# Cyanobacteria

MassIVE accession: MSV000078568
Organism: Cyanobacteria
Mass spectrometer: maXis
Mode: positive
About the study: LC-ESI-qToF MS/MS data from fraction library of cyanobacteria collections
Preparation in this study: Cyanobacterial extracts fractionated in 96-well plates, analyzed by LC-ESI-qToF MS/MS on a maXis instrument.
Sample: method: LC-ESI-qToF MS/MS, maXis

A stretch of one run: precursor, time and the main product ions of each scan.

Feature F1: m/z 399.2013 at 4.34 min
105.0770 ... 470 | 119.0988 ... 589 | 137.0592 ... 799 | 150.0589 ... 569 | 153.0898 ... 540 | 158.1268 ... 609 | 161.0964 ... 529 | 177.1276 ... 540 | 189.1297 ... 819 | 191.1070 ... 519 | 203.1047 ... 489 | 207.1407 ... 639 | 211.0979 ... 719 | 229.0538 ... 519 | 243.1343 ... 559 | 246.0133 ... 589 | 248.1029 ... 879 | 261.1348 ... 479 | 269.1226 ... 500 | 269.1787 ... 470 | 280.9011 ... 579 | 281.1880 ... 459 | 287.2081 ... 619 | 297.1800 ... 470 | 299.1985 ... 500 | 323.2191 ... 489 | 335.1270 ... 589 | 335.1671 ... 470 | 361.2340 ... 470 | 364.2841 ... 500 | 374.1502 ... 519 | 379.2373 ... 489 | 381.2124 ... 829 | 393.4128 ... 579 | 397.2082 ... 999 | 397.3005 ... 659

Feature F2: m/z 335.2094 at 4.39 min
56.9513 ... 67 | 98.0697 ... 76 | 105.0789 ... 67 | 123.1176 ... 72 | 128.0711 ... 73 | 147.0847 ... 75 | 149.0948 ... 70 | 151.1089 ... 82 | 172.9856 ... 70 | 181.0131 ... 70 | 187.1097 ... 67 | 195.0126 ... 73 | 201.1664 ... 69 | 205.1234 ... 88 | 212.0821 ... 75 | 217.1229 ... 92 | 217.1610 ... 87 | 223.1310 ... 70 | 238.9105 ... 67 | 241.1583 ... 72 | 248.9248 ... 101 | 253.1913 ... 70 | 257.1899 ... 172 | 260.1066 ... 67 | 260.9868 ... 82 | 261.1508 ... 76 | 263.1422 ... 69 | 274.1584 ... 69 | 279.1658 ... 72 | 281.1212 ... 75 | 291.1236 ... 67 | 291.1903 ... 67 | 293.0919 ... 67 | 299.2028 ... 127 | 333.1574 ... 108 | 333.2050 ... 999

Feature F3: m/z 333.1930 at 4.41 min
91.0592 ... 305 | 107.0508 ... 244 | 113.0591 ... 211 | 129.0867 ... 216 | 135.0073 ... 235 | 145.1003 ... 272 | 163.0752 ... 235 | 164.1163 ... 220 | 165.0924 ... 272 | 165.1275 ... 216 | 171.1218 ... 235 | 173.1355 ... 230 | 190.0614 ... 272 | 204.0987 ... 206 | 208.2594 ... 253 | 209.1392 ... 253 | 214.9234 ... 239 | 221.1090 ... 206 | 225.1303 ... 225 | 229.2015 ... 225 | 234.1177 ... 211 | 243.1716 ... 216 | 247.1916 ... 220 | 255.1110 ... 258 | 260.0747 ... 235 | 271.2060 ... 230 | 283.2075 ... 225 | 289.1827 ... 328 | 289.2220 ... 258 | 295.1400 ... 258 | 299.2090 ... 216 | 313.2115 ... 211 | 315.2047 ... 216 | 317.2086 ... 638 | 319.1851 ... 249 | 331.1875 ... 999

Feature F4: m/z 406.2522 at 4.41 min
103.0508 ... 161 | 127.8730 ... 181 | 131.0888 ... 171 | 133.1016 ... 151 | 133.9779 ... 154 | 143.0364 ... 164 | 151.1066 ... 151 | 161.1039 ... 174 | 183.0889 ... 174 | 183.1401 ... 191 | 199.1112 ... 158 | 218.0772 ... 178 | 221.0853 ... 154 | 237.1054 ... 144 | 242.9234 ... 231 | 245.1151 ... 161 | 257.0825 ... 161 | 263.1263 ... 154 | 270.9738 ... 154 | 280.1745 ... 181 | 292.1048 ... 164 | 320.0924 ... 188 | 324.6591 ... 164 | 331.1518 ... 251 | 332.9084 ... 161 | 344.9254 ... 147 | 345.1363 ... 194 | 348.2600 ... 154 | 358.1227 ... 168 | 359.1931 ... 151 | 360.8320 ... 151 | 369.2505 ... 168 | 371.2763 ... 147 | 403.2440 ... 999 | 404.2144 ... 302 | 404.2520 ... 506

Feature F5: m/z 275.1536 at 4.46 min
93.0659 ... 150 | 109.0969 ... 141 | 136.1217 ... 138 | 139.0773 ... 160 | 139.1101 ... 157 | 145.1021 ... 235 | 161.0921 ... 163 | 163.0888 ... 144 | 187.1462 ... 144 | 187.1723 ... 135 | 188.9080 ... 138 | 189.1609 ... 138 | 192.1081 ... 197 | 192.9449 ... 172 | 200.8814 ... 144 | 201.1269 ... 131 | 201.9208 ... 157 | 203.0678 ... 135 | 214.1333 ... 135 | 223.1763 ... 188 | 226.0845 ... 172 | 226.1923 ... 141 | 229.1170 ... 185 | 229.1622 ... 185 | 231.1805 ... 144 | 232.9254 ... 128 | 233.1441 ... 153 | 235.1327 ... 153 | 246.0631 ... 131 | 261.1122 ... 153 | 261.1508 ... 157 | 262.1359 ... 131 | 264.1634 ... 147 | 267.1574 ... 157 | 273.1450 ... 999 | 273.2125 ... 294

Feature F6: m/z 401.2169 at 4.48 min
123.0845 ... 80 | 135.0256 ... 80 | 140.1142 ... 91 | 143.0887 ... 95 | 149.0973 ... 95 | 157.0824 ... 118 | 161.0608 ... 84 | 167.0690 ... 100 | 173.0170 ... 80 | 181.0839 ... 157 | 197.0970 ... 87 | 201.0478 ... 84 | 203.1528 ... 86 | 214.1041 ... 87 | 221.0969 ... 126 | 231.1377 ... 98 | 234.0566 ... 89 | 235.0807 ... 89 | 249.1351 ... 100 | 257.1971 ... 91 | 268.0493 ... 89 | 269.2008 ... 102 | 288.1452 ... 84 | 299.1156 ... 87 | 304.1135 ... 95 | 306.8963 ... 89 | 313.0351 ... 82 | 335.2106 ... 82 | 339.1868 ... 84 | 339.2365 ... 86 | 343.2159 ... 157 | 361.9705 ... 87 | 363.2500 ... 122 | 383.1771 ... 91 | 385.1955 ... 109 | 399.2144 ... 999

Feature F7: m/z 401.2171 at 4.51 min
112.9492 ... 66 | 139.0420 ... 76 | 147.0847 ... 72 | 160.0898 ... 77 | 167.0669 ... 109 | 171.0774 ... 67 | 207.0992 ... 65 | 223.0127 ... 66 | 223.0900 ... 103 | 231.0671 ... 80 | 233.1154 ... 102 | 252.1188 ... 72 | 255.2157 ... 65 | 261.1961 ... 80 | 269.1008 ... 66 | 277.2040 ... 70 | 287.1022 ... 70 | 287.1701 ... 74 | 297.1841 ... 69 | 304.1899 ... 74 | 319.1958 ... 85 | 320.2310 ... 65 | 321.2540 ... 73 | 331.1987 ... 78 | 332.8500 ... 72 | 333.2013 ... 117 | 335.2206 ... 81 | 355.1458 ... 78 | 357.2383 ... 92 | 373.2112 ... 66 | 389.1765 ... 69 | 393.2270 ... 69 | 398.3240 ... 109 | 398.9862 ... 74 | 399.2149 ... 999 | 399.3065 ... 149

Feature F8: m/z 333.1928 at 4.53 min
107.8573 ... 61 | 119.0945 ... 80 | 121.0637 ... 67 | 135.0789 ... 63 | 142.0763 ... 71 | 149.0585 ... 69 | 153.0626 ... 63 | 155.0511 ... 65 | 161.1341 ... 74 | 164.0399 ... 80 | 173.0563 ... 74 | 175.1123 ... 63 | 177.0904 ... 75 | 191.0751 ... 65 | 193.1052 ... 63 | 200.0642 ... 61 | 201.1269 ... 61 | 203.1118 ... 68 | 204.0815 ... 72 | 242.9263 ... 72 | 250.1886 ... 68 | 256.1736 ... 61 | 262.1359 ... 87 | 265.2092 ... 69 | 269.1780 ... 69 | 271.1560 ... 64 | 278.2057 ... 72 | 281.1879 ... 65 | 290.0945 ... 64 | 292.0400 ... 67 | 299.1975 ... 83 | 306.1995 ... 83 | 311.1472 ... 74 | 315.2610 ... 63 | 317.2120 ... 167 | 331.1870 ... 999

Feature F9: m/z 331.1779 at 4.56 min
113.0972 ... 572 | 135.0466 ... 226 | 137.0592 ... 241 | 139.0398 ... 281 | 139.1149 ... 336 | 149.1009 ... 301 | 165.1326 ... 261 | 176.1490 ... 256 | 177.0918 ... 281 | 185.1305 ... 281 | 189.1243 ... 231 | 203.1757 ... 226 | 219.0629 ... 246 | 220.0744 ... 231 | 235.1451 ... 241 | 245.1370 ... 226 | 247.0946 ... 301 | 253.1472 ... 236 | 261.1389 ... 256 | 265.0020 ... 231 | 268.1605 ... 221 | 269.1195 ... 261 | 272.9825 ... 246 | 287.1666 ... 231 | 288.0692 ... 226 | 288.1692 ... 351 | 291.1566 ... 266 | 294.2210 ... 286 | 296.2336 ... 226 | 297.1626 ... 311 | 298.1496 ... 286 | 313.2422 ... 241 | 329.1278 ... 261 | 329.1733 ... 999 | 329.2095 ... 678 | 329.2447 ... 357

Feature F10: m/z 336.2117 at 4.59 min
97.0652 ... 671 | 105.0685 ... 671 | 107.0899 ... 671 | 127.0708 ... 588 | 128.0553 ... 561 | 139.0444 ... 766 | 141.0652 ... 630 | 151.0160 ... 630 | 157.0974 ... 575 | 161.0583 ... 588 | 161.0987 ... 547 | 164.0754 ... 616 | 179.1064 ... 657 | 181.0319 ... 643 | 183.1185 ... 643 | 186.1038 ... 684 | 187.0471 ... 561 | 189.1296 ... 739 | 193.1251 ... 698 | 195.1405 ... 575 | 214.0227 ... 616 | 215.0517 ... 972 | 231.1035 ... 547 | 231.1792 ... 657 | 231.2064 ... 807 | 235.0717 ... 643 | 244.1749 ... 602 | 245.2116 ... 575 | 261.1862 ... 520 | 277.3135 ... 575 | 298.1459 ... 684 | 301.2087 ... 616 | 313.1620 ... 835 | 317.2430 ... 534 | 333.2061 ... 876 | 334.2125 ... 999

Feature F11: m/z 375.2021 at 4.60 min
112.8917 ... 132 | 113.0991 ... 152 | 127.0370 ... 139 | 127.0774 ... 132 | 131.0856 ... 231 | 143.0867 ... 132 | 169.0865 ... 137 | 171.1163 ... 147 | 179.1083 ... 117 | 181.1013 ... 142 | 187.1107 ... 117 | 189.0904 ... 164 | 191.1035 ... 137 | 201.0841 ... 162 | 217.1110 ... 119 | 219.1479 ... 127 | 231.1387 ... 224 | 234.7572 ... 129 | 249.2103 ... 122 | 251.1273 ... 124 | 252.1786 ... 124 | 261.1505 ... 129 | 273.0708 ... 134 | 282.1897 ... 144 | 293.1610 ... 137 | 297.1910 ... 137 | 301.1427 ... 119 | 313.1762 ... 273 | 315.1964 ... 154 | 331.2234 ... 186 | 334.1836 ... 127 | 349.2071 ... 127 | 357.2410 ... 164 | 373.1208 ... 129 | 373.1967 ... 999 | 373.2329 ... 261

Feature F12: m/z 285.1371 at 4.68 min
97.0985 ... 661 | 121.0637 ... 597 | 144.9804 ... 597 | 147.0630 ... 597 | 147.9622 ... 790 | 156.0862 ... 709 | 159.1369 ... 645 | 162.9734 ... 677 | 164.0575 ... 854 | 175.0702 ... 693 | 175.1571 ... 903 | 181.1041 ... 838 | 185.1343 ... 774 | 187.1695 ... 774 | 189.1323 ... 661 | 189.1569 ... 790 | 194.1520 ... 806 | 201.1946 ... 645 | 205.0777 ... 613 | 205.1262 ... 645 | 211.0776 ... 645 | 213.0077 ... 935 | 214.1770 ... 758 | 222.9087 ... 661 | 223.0573 ... 629 | 224.0691 ... 999 | 225.1608 ... 725 | 227.1510 ... 790 | 235.9390 ... 806 | 240.9142 ... 693 | 250.7839 ... 693 | 253.0836 ... 742 | 256.0908 ... 742 | 283.0565 ... 790 | 283.1570 ... 613 | 283.2039 ... 613

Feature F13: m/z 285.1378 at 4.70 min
101.0243 ... 606 | 111.0240 ... 545 | 113.0992 ... 666 | 144.1022 ... 726 | 146.0295 ... 726 | 149.0974 ... 651 | 155.0858 ... 726 | 157.9991 ... 999 | 163.1462 ... 575 | 164.9714 ... 621 | 179.1436 ... 681 | 181.1631 ... 545 | 201.0817 ... 802 | 202.0763 ... 757 | 207.9897 ... 606 | 210.1476 ... 651 | 220.1392 ... 651 | 227.0671 ... 575 | 228.9754 ... 817 | 231.1428 ... 772 | 237.0531 ... 741 | 238.0899 ... 893 | 239.0798 ... 802 | 241.1676 ... 545 | 242.0740 ... 575 | 244.2557 ... 832 | 245.1243 ... 591 | 245.1617 ... 636 | 247.2352 ... 545 | 252.2042 ... 560 | 259.1574 ... 772 | 262.7097 ... 681 | 264.0954 ... 878 | 267.2127 ... 651 | 269.1956 ... 772 | 283.0900 ... 651

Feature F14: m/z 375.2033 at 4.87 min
131.0862 ... 166 | 137.0939 ... 173 | 147.0810 ... 319 | 158.0916 ... 169 | 159.1219 ... 192 | 169.1003 ... 182 | 177.0929 ... 242 | 185.1016 ... 176 | 193.1603 ... 173 | 203.1072 ... 182 | 204.1836 ... 169 | 218.1356 ... 169 | 224.1079 ... 176 | 231.1396 ... 186 | 231.1728 ... 229 | 247.1298 ... 289 | 253.1625 ... 189 | 266.0198 ... 186 | 267.1766 ... 375 | 268.1763 ... 176 | 271.1750 ... 179 | 277.1773 ... 372 | 291.1969 ... 189 | 296.1763 ... 209 | 297.2082 ... 169 | 302.1694 ... 189 | 313.1868 ... 232 | 315.1887 ... 269 | 333.1439 ... 232 | 337.6744 ... 212 | 355.1867 ... 249 | 359.2251 ... 272 | 360.2268 ... 179 | 373.1172 ... 169 | 373.1954 ... 929 | 373.2313 ... 999

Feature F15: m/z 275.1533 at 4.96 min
135.0789 ... 354 | 137.0940 ... 330 | 143.9971 ... 403 | 151.0747 ... 395 | 151.1117 ... 451 | 153.0724 ... 338 | 157.1023 ... 306 | 170.9525 ... 346 | 174.0735 ... 354 | 174.9359 ... 314 | 179.9890 ... 483 | 189.0064 ... 363 | 195.1071 ... 443 | 196.1091 ... 459 | 197.0244 ... 306 | 200.0276 ... 290 | 207.0776 ... 435 | 215.1440 ... 330 | 217.1317 ... 330 | 217.9595 ... 491 | 221.1206 ... 371 | 225.0950 ... 379 | 227.1060 ... 427 | 229.9854 ... 290 | 230.1031 ... 371 | 233.1107 ... 346 | 235.1021 ... 475 | 236.8815 ... 346 | 236.9520 ... 298 | 237.1940 ... 419 | 255.1394 ... 314 | 255.1902 ... 330 | 273.1449 ... 999 | 273.2519 ... 282

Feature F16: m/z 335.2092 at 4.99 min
100.1103 ... 313 | 109.1074 ... 319 | 128.1185 ... 289 | 133.1085 ... 301 | 143.0912 ... 265 | 145.0644 ... 313 | 145.1051 ... 265 | 147.0765 ... 259 | 151.1482 ... 337 | 171.0802 ... 301 | 173.1350 ... 283 | 174.0974 ... 277 | 175.1125 ... 277 | 181.1204 ... 331 | 195.0851 ... 289 | 220.1040 ... 367 | 232.9286 ... 343 | 243.0972 ... 331 | 243.1685 ... 265 | 244.1005 ... 259 | 247.1249 ... 373 | 247.2073 ... 289 | 270.1583 ... 301 | 275.1937 ... 259 | 287.0081 ... 295 | 287.1363 ... 271 | 293.0512 ... 277 | 302.2530 ... 259 | 305.6776 ... 295 | 317.1830 ... 289 | 317.2502 ... 277 | 320.2029 ... 289 | 332.1899 ... 289 | 333.0632 ... 271 | 333.2064 ... 999 | 333.2440 ... 397

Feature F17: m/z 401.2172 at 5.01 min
129.0733 ... 63 | 139.1159 ... 52 | 145.1030 ... 53 | 163.0043 ... 53 | 166.0779 ... 62 | 173.1274 ... 54 | 185.0198 ... 54 | 186.1015 ... 61 | 204.9501 ... 62 | 205.8971 ... 77 | 207.0954 ... 90 | 217.1207 ... 54 | 233.1204 ... 54 | 235.1516 ... 62 | 236.0375 ... 63 | 243.0976 ... 54 | 255.0987 ... 58 | 263.1558 ... 53 | 267.1320 ... 67 | 270.1624 ... 61 | 271.2069 ... 69 | 274.1515 ... 73 | 281.2053 ... 54 | 282.2007 ... 63 | 313.1788 ... 54 | 314.1861 ... 59 | 331.9366 ... 53 | 336.2202 ... 74 | 355.1908 ... 145 | 361.9185 ... 74 | 363.1766 ... 69 | 363.2714 ... 64 | 367.2232 ... 53 | 384.2815 ... 58 | 392.1317 ... 61 | 399.2137 ... 999

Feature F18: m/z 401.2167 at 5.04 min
117.9938 ... 58 | 165.0303 ... 77 | 168.9911 ... 64 | 171.1133 ... 71 | 191.0010 ... 61 | 199.0692 ... 63 | 206.1516 ... 74 | 217.0997 ... 68 | 218.1125 ... 61 | 220.0981 ... 79 | 235.1024 ... 73 | 237.1514 ... 63 | 243.1462 ... 71 | 244.1751 ... 63 | 252.1760 ... 61 | 261.1447 ... 74 | 265.0755 ... 61 | 277.2276 ... 63 | 293.1842 ... 63 | 294.9110 ... 80 | 297.1848 ... 66 | 307.1339 ... 70 | 314.1739 ... 80 | 316.1630 ... 66 | 317.1724 ... 70 | 321.2401 ... 79 | 327.1419 ... 64 | 333.8170 ... 82 | 345.1695 ... 98 | 355.2437 ... 64 | 359.2083 ... 99 | 369.2277 ... 63 | 384.2248 ... 131 | 395.8747 ... 67 | 399.2140 ... 999 | 399.7066 ... 60

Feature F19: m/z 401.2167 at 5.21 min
129.0548 ... 75 | 152.1111 ... 86 | 171.0825 ... 154 | 173.1346 ... 72 | 183.0698 ... 75 | 193.0856 ... 210 | 197.0466 ... 82 | 200.9969 ... 93 | 210.1243 ... 94 | 217.1219 ... 77 | 227.1449 ... 86 | 237.1142 ... 89 | 257.1554 ... 101 | 273.1456 ... 112 | 275.1202 ... 143 | 283.2036 ... 72 | 285.2470 ... 100 | 296.1558 ... 98 | 313.1792 ... 89 | 321.2038 ... 70 | 325.2117 ... 82 | 330.6892 ... 73 | 331.8701 ... 94 | 335.2322 ... 70 | 336.2241 ... 98 | 340.8784 ... 87 | 344.2303 ... 79 | 353.2016 ... 73 | 370.6509 ... 79 | 383.2222 ... 72 | 384.2762 ... 107 | 392.7139 ... 77 | 393.1715 ... 70 | 398.6878 ... 100 | 399.2138 ... 999 | 399.3046 ... 73

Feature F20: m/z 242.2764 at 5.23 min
93.0737 ... 566 | 107.9669 ... 433 | 121.0987 ... 470 | 130.9679 ... 482 | 143.9971 ... 566 | 153.0207 ... 470 | 158.0742 ... 999 | 162.9759 ... 518 | 174.9911 ... 578 | 180.1171 ... 650 | 190.0942 ... 650 | 201.0816 ... 518 | 221.0525 ... 494

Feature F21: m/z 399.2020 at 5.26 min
91.0629 ... 474 | 111.0450 ... 355 | 119.0846 ... 355 | 139.1148 ... 313 | 143.1125 ... 339 | 157.0774 ... 406 | 161.1365 ... 347 | 181.0827 ... 313 | 191.1438 ... 339 | 215.1450 ... 398 | 217.1464 ... 423 | 224.1108 ... 466 | 227.1031 ... 999 | 247.1726 ... 364 | 274.1508 ... 576 | 288.1655 ... 372 | 304.8810 ... 313 | 305.1343 ... 347 | 315.1973 ... 339 | 317.1649 ... 313 | 318.1830 ... 355 | 319.0178 ... 415 | 331.1891 ... 372 | 333.2023 ... 669 | 343.2159 ... 322 | 345.2394 ... 355 | 352.1405 ... 389 | 354.8571 ... 339 | 359.1778 ... 313 | 368.2336 ... 339 | 369.2578 ... 330 | 373.8921 ... 347 | 382.2000 ... 516 | 383.2122 ... 389 | 397.1982 ... 593 | 397.2533 ... 432

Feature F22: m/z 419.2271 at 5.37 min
83.8797 ... 115 | 121.0331 ... 134 | 138.0629 ... 128 | 147.0425 ... 189 | 149.0221 ... 115 | 153.0947 ... 128 | 165.0916 ... 128 | 174.1288 ... 113 | 179.0904 ... 115 | 193.1081 ... 113 | 213.0799 ... 117 | 219.1009 ... 156 | 220.1039 ... 173 | 223.0932 ... 403 | 233.1134 ... 284 | 234.1160 ... 210 | 247.1259 ... 158 | 262.1199 ... 121 | 273.1468 ... 134 | 275.1250 ... 999 | 276.1311 ... 314 | 284.1292 ... 134 | 301.1451 ... 318 | 306.2589 ... 119 | 331.1528 ... 990 | 347.0613 ... 128 | 353.1404 ... 128 | 355.2548 ... 115 | 357.2043 ... 230 | 357.2358 ... 316 | 401.2337 ... 160 | 402.2250 ... 160 | 403.2554 ... 154 | 416.2457 ... 149 | 417.2251 ... 659 | 417.2653 ... 134

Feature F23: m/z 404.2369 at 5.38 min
98.0993 ... 282 | 108.9951 ... 228 | 139.0491 ... 331 | 157.1049 ... 190 | 169.0997 ... 212 | 171.0879 ... 212 | 181.0828 ... 233 | 183.1185 ... 239 | 193.0832 ... 190 | 204.0418 ... 271 | 205.1235 ... 434 | 206.9403 ... 190 | 208.1199 ... 233 | 213.1647 ... 201 | 221.1474 ... 233 | 226.9683 ... 195 | 233.0683 ... 239 | 244.9313 ... 195 | 281.1914 ... 277 | 286.2230 ... 195 | 290.9053 ... 315 | 290.9969 ... 250 | 301.1778 ... 190 | 308.2264 ... 190 | 313.1480 ... 212 | 327.0229 ... 217 | 333.2134 ... 239 | 341.2023 ... 223 | 346.2424 ... 201 | 358.2507 ... 244 | 359.2572 ... 239 | 375.2057 ... 293 | 381.7101 ... 250 | 387.2515 ... 223 | 401.2264 ... 999 | 402.2318 ... 842

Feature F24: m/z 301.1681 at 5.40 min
96.0873 ... 270 | 129.0685 ... 258 | 137.1267 ... 241 | 148.9613 ... 316 | 149.0634 ... 270 | 156.1385 ... 293 | 162.0905 ... 241 | 182.0992 ... 247 | 182.1287 ... 276 | 183.1194 ... 253 | 191.1136 ... 293 | 191.9178 ... 299 | 195.0405 ... 281 | 205.1576 ... 276 | 212.0619 ... 276 | 213.1181 ... 316 | 217.1288 ... 241 | 220.9372 ... 264 | 221.1088 ... 264 | 222.2289 ... 270 | 223.1169 ... 253 | 228.0909 ... 235 | 230.2451 ... 304 | 230.9311 ... 264 | 234.0963 ... 253 | 244.2371 ... 258 | 253.1533 ... 299 | 255.1433 ... 276 | 258.1204 ... 316 | 259.1317 ... 270 | 263.1067 ... 293 | 269.0605 ... 247 | 283.1202 ... 258 | 288.9736 ... 281 | 299.1631 ... 999 | 299.2328 ... 247

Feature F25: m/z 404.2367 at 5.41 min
105.0076 ... 198 | 121.0988 ... 239 | 135.0442 ... 229 | 177.1593 ... 192 | 187.1124 ... 203 | 202.0368 ... 198 | 202.0962 ... 302 | 206.9918 ... 208 | 207.0691 ... 203 | 213.1501 ... 198 | 217.1259 ... 239 | 217.1611 ... 192 | 220.1008 ... 239 | 233.1107 ... 255 | 237.0991 ... 229 | 243.1715 ... 250 | 245.1057 ... 182 | 258.9428 ... 229 | 262.1585 ... 224 | 276.8994 ... 198 | 301.1673 ... 281 | 301.2122 ... 239 | 307.1336 ... 260 | 335.2217 ... 182 | 357.2225 ... 172 | 364.6716 ... 213 | 367.1194 ... 291 | 369.2368 ... 172 | 401.2281 ... 999 | 402.2320 ... 739 | 402.2927 ... 244

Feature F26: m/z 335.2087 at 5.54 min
104.0594 ... 346 | 105.0667 ... 483 | 117.0702 ... 319 | 133.0681 ... 367 | 133.1018 ... 367 | 134.0792 ... 374 | 143.0721 ... 340 | 149.0971 ... 346 | 151.0786 ... 469 | 151.9321 ... 394 | 159.0742 ... 313 | 162.0474 ... 408 | 169.0117 ... 326 | 175.0702 ... 537 | 175.1110 ... 346 | 185.0789 ... 319 | 200.1544 ... 333 | 205.1662 ... 462 | 227.1152 ... 374 | 232.0576 ... 353 | 241.1523 ... 333 | 256.1196 ... 326 | 259.0582 ... 394 | 259.2782 ... 483 | 263.2198 ... 401 | 273.1501 ... 313 | 273.1760 ... 313 | 285.1667 ... 326 | 289.1799 ... 435 | 291.1938 ... 877 | 299.2019 ... 394 | 307.2209 ... 578 | 315.2010 ... 340 | 317.2151 ... 401 | 319.2312 ... 333 | 333.2015 ... 999

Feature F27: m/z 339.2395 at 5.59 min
97.0514 ... 220 | 115.0782 ... 212 | 141.1266 ... 179 | 153.0946 ... 224 | 153.1241 ... 208 | 179.1450 ... 171 | 187.1041 ... 192 | 195.1015 ... 212 | 205.0806 ... 175 | 211.1383 ... 196 | 218.0888 ... 179 | 221.1484 ... 257 | 224.8980 ... 216 | 227.1270 ... 188 | 227.1840 ... 171 | 229.1531 ... 192 | 231.2184 ... 200 | 243.1838 ... 192 | 249.1806 ... 285 | 257.1796 ... 192 | 258.2834 ... 245 | 258.9459 ... 184 | 259.2823 ... 192 | 261.1250 ... 184 | 263.1970 ... 179 | 276.2121 ... 192 | 281.1512 ... 261 | 290.0435 ... 196 | 291.1958 ... 277 | 292.1972 ... 208 | 319.2214 ... 184 | 321.2446 ... 179 | 323.1737 ... 228 | 324.2143 ... 253 | 337.1142 ... 245 | 337.2336 ... 999

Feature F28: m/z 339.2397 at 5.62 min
78.0814 ... 163 | 135.1181 ... 197 | 149.0949 ... 178 | 151.0428 ... 189 | 158.0616 ... 189 | 161.0961 ... 193 | 165.0872 ... 412 | 170.1026 ... 160 | 171.1164 ... 260 | 184.0703 ... 186 | 191.1080 ... 163 | 206.0735 ... 204 | 213.1674 ... 182 | 219.1680 ... 189 | 228.1303 ... 167 | 245.1928 ... 174 | 250.1822 ... 182 | 255.1838 ... 208 | 259.1712 ... 297 | 259.2086 ... 174 | 261.8297 ... 174 | 273.1499 ... 167 | 275.1647 ... 163 | 275.2008 ... 316 | 277.2206 ... 212 | 291.1955 ... 189 | 292.2031 ... 201 | 296.3546 ... 197 | 297.1843 ... 305 | 303.2395 ... 163 | 309.2227 ... 171 | 323.1988 ... 163 | 325.6564 ... 208 | 336.8888 ... 160 | 337.1392 ... 186 | 337.2365 ... 999

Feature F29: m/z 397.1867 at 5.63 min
91.0477 ... 529 | 123.0425 ... 611 | 125.0730 ... 623 | 133.0946 ... 470 | 135.0811 ... 505 | 137.0590 ... 529 | 147.1137 ... 529 | 167.0690 ... 470 | 169.0866 ... 564 | 177.0957 ... 470 | 179.0716 ... 658 | 188.9708 ... 658 | 193.1577 ... 470 | 212.0647 ... 470 | 221.0791 ... 540 | 225.0830 ... 658 | 247.0630 ... 505 | 254.1707 ... 494 | 276.2373 ... 540 | 280.0809 ... 588 | 287.1932 ... 576 | 299.2062 ... 529 | 301.1395 ... 999 | 313.9371 ... 482 | 329.1783 ... 505 | 330.9279 ... 599 | 337.1993 ... 505 | 344.1123 ... 623 | 345.2383 ... 470 | 355.2207 ... 835 | 356.2792 ... 494 | 378.2802 ... 494 | 383.2706 ... 670 | 394.2260 ... 529 | 395.1789 ... 529 | 395.2174 ... 681

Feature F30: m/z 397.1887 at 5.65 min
48.9038 ... 549 | 111.0407 ... 649 | 111.0847 ... 524 | 123.1175 ... 811 | 141.9624 ... 712 | 143.0850 ... 587 | 146.1039 ... 636 | 151.1039 ... 524 | 155.0857 ... 599 | 162.1435 ... 500 | 169.0503 ... 599 | 181.1522 ... 537 | 183.1425 ... 587 | 193.1189 ... 636 | 195.0625 ... 636 | 201.0900 ... 674 | 201.1295 ... 624 | 205.1175 ... 599 | 217.1990 ... 687 | 219.1362 ... 549 | 235.1233 ... 512 | 240.1517 ... 649 | 243.1774 ... 500 | 259.9491 ... 612 | 275.1929 ... 512 | 283.2070 ... 524 | 303.0799 ... 587 | 313.1801 ... 662 | 317.1973 ... 574 | 319.1384 ... 636 | 343.0940 ... 549 | 349.2004 ... 512 | 356.2340 ... 624 | 368.6650 ... 500 | 374.2074 ... 512 | 395.3963 ... 999

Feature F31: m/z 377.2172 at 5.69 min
109.0679 ... 142 | 111.0451 ... 205 | 131.0830 ... 228 | 147.0801 ... 142 | 149.0636 ... 228 | 151.1107 ... 132 | 156.9753 ... 137 | 163.0778 ... 127 | 168.0739 ... 135 | 171.0791 ... 207 | 190.0944 ... 127 | 191.1055 ... 176 | 203.1105 ... 132 | 215.1404 ... 212 | 219.1434 ... 132 | 233.1500 ... 422 | 256.2281 ... 132 | 273.1836 ... 179 | 273.2059 ... 140 | 274.1973 ... 163 | 285.1924 ... 238 | 287.1298 ... 539 | 297.1866 ... 132 | 315.1931 ... 220 | 315.6855 ... 137 | 319.1914 ... 450 | 334.8759 ... 135 | 336.1737 ... 129 | 338.2605 ... 142 | 342.1995 ... 145 | 358.1606 ... 153 | 359.2192 ... 961 | 360.2190 ... 365 | 361.2361 ... 375 | 362.2351 ... 179 | 375.2145 ... 999

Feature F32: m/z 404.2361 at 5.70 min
101.0625 ... 297 | 171.0984 ... 331 | 174.9729 ... 270 | 176.1543 ... 270 | 179.0612 ... 317 | 181.0615 ... 385 | 183.0728 ... 277 | 186.0496 ... 351 | 186.1039 ... 297 | 193.0999 ... 290 | 220.0981 ... 317 | 232.1821 ... 358 | 249.0130 ... 371 | 250.1039 ... 277 | 254.1584 ... 324 | 263.1231 ... 311 | 277.1373 ... 358 | 283.2467 ... 344 | 286.9677 ... 311 | 294.1323 ... 284 | 297.1539 ... 365 | 303.0424 ... 297 | 315.1557 ... 952 | 319.2173 ... 270 | 328.1398 ... 277 | 330.1509 ... 270 | 337.1451 ... 311 | 341.2098 ... 311 | 345.1769 ... 270 | 355.1425 ... 392 | 357.1105 ... 270 | 361.7060 ... 331 | 373.1541 ... 412 | 384.2185 ... 290 | 401.2306 ... 371 | 402.2325 ... 999

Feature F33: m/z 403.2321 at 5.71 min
52.9047 ... 164 | 117.0188 ... 185 | 143.0818 ... 185 | 145.1029 ... 218 | 163.0754 ... 181 | 164.9845 ... 185 | 167.0745 ... 243 | 169.2113 ... 280 | 193.0586 ... 177 | 207.0978 ... 193 | 208.0989 ... 181 | 219.0961 ... 349 | 220.1042 ... 201 | 234.0998 ... 181 | 237.1118 ... 152 | 247.2044 ... 169 | 249.1200 ... 234 | 258.1209 ... 189 | 263.0330 ... 169 | 267.1547 ... 148 | 284.2538 ... 181 | 285.1907 ... 164 | 287.1616 ... 218 | 298.0571 ... 238 | 303.2437 ... 148 | 310.0464 ... 181 | 315.1553 ... 313 | 332.1939 ... 181 | 339.2279 ... 201 | 340.1412 ... 173 | 344.2262 ... 205 | 349.1264 ... 181 | 355.2028 ... 160 | 369.1898 ... 177 | 400.2255 ... 341 | 401.2290 ... 999

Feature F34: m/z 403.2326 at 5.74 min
123.0471 ... 106 | 126.0343 ... 101 | 130.8428 ... 156 | 133.0971 ... 99 | 149.0781 ... 152 | 157.0888 ... 104 | 167.0688 ... 137 | 171.1192 ... 104 | 231.1622 ... 116 | 236.1350 ... 99 | 237.1085 ... 281 | 252.0243 ... 110 | 252.0496 ... 110 | 271.1672 ... 101 | 273.1470 ... 152 | 288.1084 ... 108 | 289.1395 ... 104 | 315.1568 ... 213 | 317.2220 ... 101 | 321.1295 ... 127 | 325.2763 ... 99 | 331.2583 ... 131 | 336.1591 ... 101 | 337.2306 ... 163 | 341.0811 ... 106 | 346.0241 ... 110 | 347.1097 ... 120 | 354.1642 ... 99 | 354.8949 ... 108 | 357.1180 ... 101 | 357.2458 ... 220 | 359.2176 ... 104 | 372.2319 ... 101 | 389.0828 ... 106 | 400.2134 ... 192 | 401.2293 ... 999

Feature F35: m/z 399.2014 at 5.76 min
119.0836 ... 999 | 131.0864 ... 494 | 133.9617 ... 464 | 163.1106 ... 464 | 167.0666 ... 587 | 199.0783 ... 567 | 204.0758 ... 567 | 217.1229 ... 453 | 220.1097 ... 494 | 231.0819 ... 546 | 231.1700 ... 556 | 238.1606 ... 494 | 254.1422 ... 546 | 255.1045 ... 474 | 265.1411 ... 556 | 273.1434 ... 464 | 291.2209 ... 464 | 295.1602 ... 474 | 298.2215 ... 453 | 299.1575 ... 464 | 308.1529 ... 494 | 320.1848 ... 464 | 322.1000 ... 567 | 325.2006 ... 453 | 331.1819 ... 721 | 333.2024 ... 587 | 355.1421 ... 464 | 357.2398 ... 700 | 360.1856 ... 567 | 361.0964 ... 484 | 363.2098 ... 464 | 364.2612 ... 474 | 375.6645 ... 484 | 382.9435 ... 464 | 396.1965 ... 535 | 397.1917 ... 464

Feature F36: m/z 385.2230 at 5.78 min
121.0616 ... 365 | 127.0753 ... 326 | 139.1125 ... 288 | 146.1017 ... 294 | 165.0201 ... 256 | 169.1179 ... 282 | 173.1219 ... 326 | 179.1127 ... 352 | 189.1242 ... 339 | 196.0954 ... 288 | 201.1073 ... 339 | 207.1723 ... 307 | 219.1041 ... 263 | 220.1039 ... 326 | 240.1089 ... 359 | 261.1124 ... 301 | 265.1693 ... 352 | 271.0917 ... 263 | 279.0896 ... 282 | 283.1903 ... 307 | 285.2273 ... 359 | 297.0097 ... 269 | 299.0987 ... 275 | 315.1729 ... 282 | 320.1281 ... 269 | 321.2043 ... 314 | 324.1931 ... 263 | 327.2335 ... 269 | 329.0018 ... 269 | 355.2286 ... 326 | 357.2119 ... 307 | 360.2690 ... 301 | 364.2576 ... 307 | 369.2430 ... 263 | 370.2493 ... 346 | 383.2205 ... 999

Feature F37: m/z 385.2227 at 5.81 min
123.0779 ... 303 | 137.0591 ... 351 | 137.1197 ... 386 | 145.0858 ... 400 | 151.0331 ... 303 | 159.1194 ... 303 | 160.0924 ... 331 | 167.9783 ... 324 | 179.1063 ... 303 | 191.0366 ... 331 | 195.1600 ... 338 | 199.1251 ... 400 | 211.1673 ... 365 | 217.1200 ... 338 | 218.1094 ... 303 | 225.1452 ... 365 | 234.1602 ... 358 | 237.0991 ... 324 | 241.1213 ... 317 | 245.1586 ... 338 | 258.0565 ... 310 | 264.1343 ... 310 | 265.1833 ... 310 | 301.1417 ... 414 | 307.1615 ... 331 | 315.2186 ... 303 | 318.1674 ... 434 | 325.2150 ... 331 | 340.6546 ... 324 | 347.2948 ... 331 | 359.1590 ... 317 | 364.1663 ... 324 | 366.2581 ... 310 | 369.2426 ... 324 | 383.2188 ... 999 | 383.2825 ... 393

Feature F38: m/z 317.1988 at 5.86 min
97.0986 ... 160 | 111.0808 ... 171 | 119.0837 ... 193 | 123.0471 ... 229 | 127.1090 ... 160 | 133.1069 ... 189 | 135.1183 ... 167 | 151.1115 ... 258 | 153.0554 ... 174 | 167.0795 ... 171 | 168.0946 ... 163 | 181.1070 ... 193 | 183.1240 ... 185 | 202.0822 ... 185 | 233.1596 ... 211 | 239.1070 ... 280 | 241.1339 ... 171 | 242.0960 ... 182 | 246.1289 ... 203 | 254.9585 ... 200 | 255.1651 ... 171 | 255.2128 ... 189 | 261.9654 ... 171 | 271.2459 ... 178 | 283.1205 ... 200 | 283.2343 ... 178 | 286.0885 ... 163 | 293.0990 ... 233 | 298.2321 ... 222 | 299.2179 ... 171 | 314.1844 ... 189 | 315.1200 ... 174 | 315.1535 ... 276 | 315.1941 ... 302 | 315.2291 ... 999 | 315.6616 ... 174

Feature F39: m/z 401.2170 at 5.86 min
109.0638 ... 165 | 119.0859 ... 241 | 142.0765 ... 157 | 160.0875 ... 203 | 161.1620 ... 216 | 163.0345 ... 157 | 169.0998 ... 157 | 174.1184 ... 220 | 183.0648 ... 169 | 193.0977 ... 245 | 196.9855 ... 199 | 199.1113 ... 169 | 201.0876 ... 191 | 207.1380 ... 178 | 212.0650 ... 169 | 214.9176 ... 186 | 217.0557 ... 195 | 238.1516 ... 157 | 240.0719 ... 182 | 241.1988 ... 195 | 247.1228 ... 161 | 258.1175 ... 157 | 259.1256 ... 199 | 273.1492 ... 576 | 274.1481 ... 178 | 277.1878 ... 229 | 277.2177 ... 157 | 294.8529 ... 161 | 327.2319 ... 174 | 334.2025 ... 174 | 342.2068 ... 165 | 344.9551 ... 195 | 353.1873 ... 157 | 366.1289 ... 165 | 382.3794 ... 174 | 399.2137 ... 999

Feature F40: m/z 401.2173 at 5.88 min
154.1355 ... 147 | 159.0716 ... 153 | 167.0690 ... 132 | 171.1165 ... 135 | 176.1541 ... 144 | 178.0930 ... 144 | 195.0765 ... 129 | 203.0365 ... 144 | 207.1406 ... 153 | 217.0906 ... 147 | 219.0991 ... 201 | 231.0989 ... 132 | 247.0537 ... 123 | 248.0996 ... 150 | 256.2245 ... 156 | 257.1971 ... 126 | 269.0441 ... 126 | 273.1435 ... 234 | 277.1447 ... 135 | 314.1826 ... 135 | 326.7348 ... 141 | 331.1529 ... 186 | 333.2004 ... 267 | 334.2094 ... 240 | 341.2094 ... 189 | 344.9214 ... 153 | 352.6672 ... 159 | 355.1831 ... 183 | 361.2363 ... 123 | 365.1391 ... 126 | 368.1649 ... 156 | 370.1762 ... 180 | 379.7372 ... 135 | 382.7565 ... 132 | 394.8745 ... 150 | 399.2148 ... 999
